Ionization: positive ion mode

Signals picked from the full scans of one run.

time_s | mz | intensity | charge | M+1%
600 | 165.994 | 6.1e0 | - | -
600 | 112.964 | 8.4e0 | - | -
601 | 158.005 | 1.5e1 | - | -
601 | 169.980 | 1.1e1 | - | -
601 | 113.016 | 9.1e0 | - | -
603 | 346.298 | 1.2e1 | - | -
603 | 112.520 | 1.1e1 | - | -
603 | 130.004 | 6.1e0 | - | -
603 | 503.271 | 3.0e0 | - | -
604 | 144.968 | 4.1e0 | - | -
604 | 102.129 | 3.0e0 | - | -
605 | 199.185 | 4.1e0 | - | -
605 | 130.972 | 3.7e1 | - | -
605 | 143.966 | 2.3e1 | - | -
605 | 101.074 | 7.1e0 | - | -
606 | 117.963 | 7.5e0 | - | -
606 | 114.014 | 3.0e0 | - | -
606 | 103.964 | 4.1e0 | - | -
607 | 111.521 | 1.9e1 | - | -
607 | 169.987 | 1.5e1 | - | -
608 | 102.016 | 6.5e0 | - | -
609 | 114.018 | 4.1e0 | - | -
609 | 115.966 | 2.1e1 | - | -
609 | 145.934 | 1.2e1 | - | -
610 | 731.299 | 1.5e1 | - | -
610 | 130.012 | 1.1e1 | - | -
610 | 497.313 | 2.4e1 | - | -
610 | 730.305 | 2.3e1 | - | -
610 | 114.977 | 9.1e0 | - | -
610 | 100.017 | 8.1e0 | - | -
610 | 112.980 | 5.1e0 | - | -
610 | 114.071 | 4.1e0 | - | -
611 | 694.414 | 2.7e1 | - | -
611 | 346.300 | 1.9e1 | - | -
611 | 113.016 | 1.1e1 | - | -
611 | 700.354 | 9.1e0 | - | -
611 | 145.927 | 7.1e0 | - | -
612 | 112.962 | 1.2e1 | - | -
612 | 461.285 | 7.1e0 | - | -
612 | 367.663 | 7.1e0 | - | -
612 | 111.123 | 3.0e0 | - | -
612 | 125.975 | 3.0e0 | - | -
612 | 1033.518 | 2.0e0 | - | -
612 | 110.520 | 6.1e0 | - | -
613 | 115.972 | 1.9e1 | - | -
613 | 140.998 | 1.0e1 | - | -
613 | 114.973 | 8.8e0 | - | -
613 | 103.964 | 4.1e0 | - | -
613 | 131.985 | 4.1e0 | - | -
613 | 285.149 | 3.0e0 | - | -
613 | 159.968 | 1.3e1 | - | -
613 | 112.521 | 8.1e0 | - | -
613 | 119.090 | 4.1e0 | - | -
614 | 660.364 | 5.3e0 | - | -
614 | 102.089 | 3.9e0 | - | -
615 | 124.960 | 5.1e0 | - | -
615 | 109.520 | 4.1e0 | - | -
615 | 111.711 | 3.8e0 | - | -
615 | 111.523 | 2.2e1 | - | -
616 | 732.299 | 5.1e0 | - | -
616 | 125.970 | 7.1e0 | - | -
617 | 128.955 | 3.9e1 | - | -
617 | 100.510 | 2.9e1 | - | -
617 | 140.996 | 1.3e1 | - | -
617 | 127.966 | 5.1e0 | - | -
618 | 130.968 | 3.3e1 | - | -
618 | 659.374 | 1.4e1 | - | -
618 | 101.508 | 7.1e0 | - | -
618 | 111.118 | 3.0e0 | - | -
618 | 117.964 | 1.0e1 | - | -
619 | 112.516 | 1.3e1 | - | -
619 | 149.136 | 3.0e0 | - | -
619 | 144.979 | 7.1e0 | - | -
619 | 244.897 | 3.1e0 | - | -
619 | 102.510 | 3.0e0 | - | -
619 | 164.001 | 2.0e0 | - | -
620 | 335.266 | 1.4e1 | - | -
620 | 113.019 | 1.1e1 | - | -
620 | 102.125 | 4.1e0 | - | -
620 | 116.980 | 3.0e0 | - | -
620 | 346.295 | 1.6e1 | - | -
620 | 154.992 | 1.5e1 | - | -
620 | 522.258 | 5.1e0 | - | -
621 | 347.298 | 7.1e0 | - | -
622 | 169.977 | 1.4e1 | - | -
622 | 101.077 | 7.1e0 | - | -
623 | 112.520 | 1.3e1 | - | -
623 | 102.132 | 5.1e0 | - | -
623 | 110.517 | 5.1e0 | - | -
624 | 236.946 | 8.1e0 | - | -
624 | 171.155 | 6.1e0 | - | -
625 | 112.962 | 1.2e1 | - | -
625 | 182.995 | 1.0e1 | - | -
625 | 139.992 | 3.5e1 | - | -
625 | 184.986 | 1.9e1 | - | -
625 | 101.510 | 4.1e0 | - | -
625 | 381.272 | 4.1e0 | - | -
626 | 241.887 | 1.9e1 | - | -
626 | 368.153 | 1.2e1 | - | -
626 | 577.286 | 9.1e0 | - | -
